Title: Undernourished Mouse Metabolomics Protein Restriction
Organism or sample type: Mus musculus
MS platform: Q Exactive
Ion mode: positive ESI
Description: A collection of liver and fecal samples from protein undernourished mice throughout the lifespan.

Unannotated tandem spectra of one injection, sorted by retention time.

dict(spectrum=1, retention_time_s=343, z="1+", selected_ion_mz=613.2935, peak_mz=np.array([55.0554, 67.0555, 81.0713, 93.0717, 105.0715, 107.0876, 119.0879, 126.0242, 129.0720, 131.0876, 133.1031, 135.1196, 143.0879, 157.1044, 159.1196, 170.1130, 175.8354, 199.1522, 208.0676, 209.1369, 219.1040, 249.9411, 249.9658, 319.2461, 338.8680, 462.2766, 468.7103, 480.2836]), height=np.array([6, 7, 13, 10, 15, 7, 12, 100, 7, 8, 9, 7, 8, 8, 9, 6, 7, 10, 8, 14, 6, 7, 7, 11, 6, 39, 7, 16]))

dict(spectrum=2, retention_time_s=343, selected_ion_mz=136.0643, peak_mz=np.array([61.8977, 84.9660, 91.0557, 106.0809, 118.0672, 119.0375, 136.0642]), height=np.array([2, 2, 14, 2, 9, 7, 100]))

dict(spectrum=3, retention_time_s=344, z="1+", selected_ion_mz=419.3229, peak_mz=np.array([57.0711, 67.0708, 71.0868, 85.1027, 119.0514, 123.0810, 127.1500, 149.0261, 161.1004]), height=np.array([50, 3, 100, 51, 4, 4, 4, 62, 4]))

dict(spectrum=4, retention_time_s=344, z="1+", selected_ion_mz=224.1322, peak_mz=np.array([53.0398, 58.0664, 60.0820, 72.9383, 77.0399, 79.0556, 84.9394, 91.0559, 93.0715, 95.0509, 95.0977, 96.8923, 96.9397, 113.9659, 119.0515, 121.0671, 137.9667, 141.9610, 150.1928, 155.9778, 159.9722, 165.0576, 200.9752, 224.1321]), height=np.array([4, 16, 7, 2, 8, 31, 2, 27, 81, 7, 2, 2, 3, 9, 8, 18, 6, 5, 2, 4, 4, 29, 3, 100]))

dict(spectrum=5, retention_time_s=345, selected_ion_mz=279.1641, peak_mz=np.array([57.0710, 65.9518, 108.0463, 121.0308, 149.0260, 173.0550, 201.0501, 204.0472, 205.0926, 219.0608]), height=np.array([8, 3, 3, 6, 100, 5, 13, 3, 3, 16]))

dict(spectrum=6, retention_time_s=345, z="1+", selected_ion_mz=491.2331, peak_mz=np.array([67.0555, 70.0298, 74.0074, 79.0556, 81.0713, 88.0408, 91.0558, 105.0717, 119.0877, 120.0139, 264.1542, 402.1839]), height=np.array([5, 13, 6, 7, 8, 100, 10, 13, 11, 6, 5, 8]))

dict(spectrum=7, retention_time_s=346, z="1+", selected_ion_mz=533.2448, peak_mz=np.array([56.0508, 67.0555, 69.0711, 70.0300, 79.0558, 81.0713, 84.0459, 88.0409, 91.0559, 93.0716, 105.0718, 119.0876, 122.0292, 130.0523, 133.1037, 162.0248, 189.1667]), height=np.array([10, 3, 3, 2, 5, 3, 57, 25, 7, 3, 6, 6, 3, 100, 3, 4, 2]))

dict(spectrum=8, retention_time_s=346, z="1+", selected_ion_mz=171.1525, peak_mz=np.array([55.0555, 72.0457, 72.0823, 83.0870, 89.0725, 100.1138, 132.8715, 171.1522]), height=np.array([17, 100, 4, 22, 78, 6, 4, 58]))

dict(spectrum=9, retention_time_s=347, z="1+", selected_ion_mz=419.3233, peak_mz=np.array([57.0712, 71.0869, 84.8762, 85.1028, 144.0493, 149.0261, 218.1548]), height=np.array([56, 100, 4, 57, 5, 72, 4]))

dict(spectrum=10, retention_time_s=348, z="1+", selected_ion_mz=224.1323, peak_mz=np.array([56.9435, 58.0664, 60.0821, 64.0568, 68.9966, 77.0399, 79.0557, 91.0559, 93.0715, 96.9393, 97.9705, 103.0560, 113.9659, 119.0512, 121.0670, 137.9660, 141.9608, 155.9770, 165.0573, 200.9757, 224.1320]), height=np.array([3, 17, 9, 1, 2, 7, 23, 22, 61, 4, 3, 3, 9, 5, 16, 2, 6, 5, 29, 4, 100]))

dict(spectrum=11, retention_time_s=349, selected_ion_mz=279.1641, peak_mz=np.array([57.0711, 86.0420, 92.0516, 105.9802, 108.0465, 121.0300, 149.0259, 173.0549, 201.0496, 204.0469, 212.1151, 213.9851, 219.0600, 252.1130]), height=np.array([5, 2, 3, 3, 5, 3, 100, 5, 10, 4, 3, 3, 13, 3]))

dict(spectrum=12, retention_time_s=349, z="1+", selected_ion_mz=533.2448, peak_mz=np.array([56.0508, 67.0555, 69.0712, 70.0300, 76.0226, 79.0556, 81.0713, 84.0459, 85.0123, 88.0408, 91.0558, 93.0716, 95.0872, 97.0120, 105.0716, 107.0872, 119.0879, 130.0522, 133.1035, 162.0248, 189.1671]), height=np.array([14, 5, 2, 3, 2, 6, 4, 68, 3, 30, 8, 5, 2, 2, 8, 2, 7, 100, 3, 5, 3]))

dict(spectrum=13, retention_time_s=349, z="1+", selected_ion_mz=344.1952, peak_mz=np.array([55.0555, 57.0712, 57.0734, 58.9962, 67.0555, 69.0711, 70.0298, 71.0868, 79.0558, 81.0714, 85.0120, 85.1028, 86.9917, 88.0413, 88.0456, 93.0715, 95.0873, 96.0461, 99.0281, 105.0719, 110.0625, 119.0882, 121.1032, 122.0294, 139.0236, 155.1458, 163.1515, 205.1630, 222.1893, 223.1733, 239.1507, 240.1994, 258.1570, 280.1783, 326.1841, 344.1949]), height=np.array([11, 35, 6, 15, 21, 9, 6, 41, 16, 30, 7, 16, 9, 30, 7, 8, 35, 22, 12, 8, 7, 6, 9, 12, 21, 37, 6, 7, 86, 34, 100, 13, 16, 15, 7, 64]))

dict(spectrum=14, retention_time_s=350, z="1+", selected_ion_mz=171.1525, peak_mz=np.array([55.0554, 72.0457, 77.0015, 83.0870, 89.0725, 100.1136, 113.1096, 171.1523]), height=np.array([24, 100, 3, 25, 83, 8, 3, 66]))

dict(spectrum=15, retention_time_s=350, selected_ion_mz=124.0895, peak_mz=np.array([50.9515, 51.0367, 53.0201, 81.0463, 83.0618, 96.0465, 107.0624, 112.0411, 124.0892]), height=np.array([2, 3, 2, 5, 27, 5, 9, 7, 100]))

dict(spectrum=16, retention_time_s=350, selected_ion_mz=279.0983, peak_mz=np.array([57.0712, 85.0007, 121.0309, 141.8817, 149.0259, 201.0500, 204.0465, 219.0610, 279.0977]), height=np.array([5, 2, 3, 3, 100, 12, 3, 14, 56]))

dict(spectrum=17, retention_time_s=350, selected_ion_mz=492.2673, peak_mz=np.array([79.0555, 88.0409, 93.9929, 105.0717, 133.0673, 297.1382]), height=np.array([9, 19, 5, 10, 100, 5]))

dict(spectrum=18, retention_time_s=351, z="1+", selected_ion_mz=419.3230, peak_mz=np.array([57.0712, 57.8970, 71.0868, 85.1027, 100.1036, 106.8454, 149.0261, 276.9834, 405.7038]), height=np.array([52, 3, 100, 59, 4, 4, 79, 4, 4]))

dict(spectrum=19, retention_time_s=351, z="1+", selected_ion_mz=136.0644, peak_mz=np.array([52.9395, 91.0559, 118.0673, 119.0374, 136.0643]), height=np.array([1, 14, 13, 7, 100]))

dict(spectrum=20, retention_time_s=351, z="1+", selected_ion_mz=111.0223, peak_mz=np.array([56.0186, 69.0711, 70.0664, 77.9998, 83.0616, 88.0059, 89.0035, 89.9587, 94.0668, 97.0115]), height=np.array([6, 6, 61, 6, 14, 100, 7, 6, 7, 9]))

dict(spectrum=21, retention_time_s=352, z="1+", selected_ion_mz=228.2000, peak_mz=np.array([55.0555, 57.0711, 67.0555, 69.0712, 71.0504, 79.0556, 81.0714, 83.0870, 91.0561, 93.0715, 95.0872, 97.0665, 97.1029, 105.0717, 107.0872, 109.1032, 111.0825, 111.1189, 116.9538, 118.9694, 119.0878, 119.9774, 121.1035, 123.0825, 123.1190, 133.1036, 135.1190, 137.0982, 147.1199, 149.1352, 151.1507, 163.9678, 175.1514, 193.1622, 211.1728, 228.1998]), height=np.array([35, 7, 58, 22, 7, 9, 61, 33, 9, 13, 100, 7, 20, 11, 7, 43, 6, 5, 5, 4, 16, 4, 5, 4, 3, 17, 5, 4, 10, 3, 8, 4, 44, 20, 7, 8]))

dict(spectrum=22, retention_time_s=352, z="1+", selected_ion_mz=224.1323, peak_mz=np.array([56.9433, 58.0664, 60.0820, 73.0661, 77.0398, 79.0556, 91.0559, 93.0715, 95.0188, 95.0508, 96.9391, 97.9702, 103.0563, 113.9657, 114.9502, 119.0512, 121.0671, 137.9669, 141.9611, 155.9771, 159.9722, 165.0576, 177.1634, 200.9760, 224.1320]), height=np.array([3, 19, 7, 2, 7, 20, 20, 63, 2, 7, 4, 3, 3, 7, 3, 5, 18, 3, 6, 6, 3, 31, 2, 4, 100]))

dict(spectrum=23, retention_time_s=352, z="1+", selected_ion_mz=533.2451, peak_mz=np.array([55.0554, 56.0507, 67.0556, 69.0705, 79.0555, 81.0712, 84.0459, 85.0118, 88.0408, 91.0559, 93.0714, 95.0871, 97.9293, 105.0717, 107.0869, 119.0875, 122.0284, 126.0242, 130.0522, 133.1034, 158.1622, 161.1348, 162.0248, 250.9197, 309.7061, 409.7214, 521.7536]), height=np.array([2, 12, 4, 2, 4, 6, 73, 3, 29, 6, 6, 3, 3, 7, 3, 7, 3, 3, 100, 6, 2, 3, 4, 2, 2, 3, 3]))

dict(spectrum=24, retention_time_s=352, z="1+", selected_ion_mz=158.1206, peak_mz=np.array([55.9357, 56.0507, 69.0710, 70.0665, 72.9384, 86.0979, 102.0567, 102.0933, 112.1141, 117.9619, 128.9532, 130.1249, 138.8665, 158.1204]), height=np.array([7, 66, 23, 11, 3, 51, 37, 5, 100, 4, 6, 6, 3, 13]))

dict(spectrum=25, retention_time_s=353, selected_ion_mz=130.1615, peak_mz=np.array([57.0711, 70.0666, 72.0821, 74.0249, 74.0977, 78.0002, 84.0822, 85.0661, 85.0775, 86.0979, 87.0056, 88.1136, 113.9659, 130.1614]), height=np.array([8, 2, 3, 9, 10, 3, 4, 2, 2, 3, 5, 75, 3, 100]))

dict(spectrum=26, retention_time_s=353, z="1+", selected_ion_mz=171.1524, peak_mz=np.array([55.0555, 72.0457, 83.0870, 89.0725, 93.0711, 100.1137, 171.1521]), height=np.array([25, 100, 25, 83, 3, 6, 69]))

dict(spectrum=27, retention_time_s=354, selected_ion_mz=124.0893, peak_mz=np.array([63.0522, 63.8911, 75.0264, 78.0346, 83.0618, 96.0462, 124.0893]), height=np.array([5, 5, 5, 4, 24, 10, 100]))

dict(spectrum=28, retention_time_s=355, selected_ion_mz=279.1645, peak_mz=np.array([57.0711, 121.0309, 149.0261, 173.0541, 201.0505, 211.8981, 219.0611]), height=np.array([7, 4, 100, 4, 18, 3, 15]))

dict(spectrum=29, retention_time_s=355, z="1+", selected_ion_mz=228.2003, peak_mz=np.array([55.0555, 57.0711, 66.9372, 67.0555, 69.0711, 71.0505, 79.0557, 81.0713, 82.9925, 83.0870, 91.0560, 93.0715, 95.0872, 97.0662, 97.1030, 100.9584, 105.0719, 107.0874, 109.1030, 116.9539, 117.9616, 118.9695, 119.0876, 119.9771, 121.1034, 133.1033, 135.1190, 145.9568, 147.1196, 149.1352, 151.1510, 160.8772, 163.9678, 175.1514, 193.1624, 228.2000]), height=np.array([30, 7, 5, 53, 23, 5, 8, 53, 4, 36, 11, 10, 100, 6, 12, 6, 8, 6, 46, 14, 9, 11, 17, 16, 6, 16, 6, 5, 6, 6, 6, 5, 13, 55, 14, 9]))

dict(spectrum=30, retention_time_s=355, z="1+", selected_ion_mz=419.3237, peak_mz=np.array([52.9317, 53.0099, 57.0711, 67.0764, 71.0869, 85.1027, 119.0514, 149.0261, 175.9313]), height=np.array([4, 3, 61, 4, 100, 51, 6, 72, 5]))
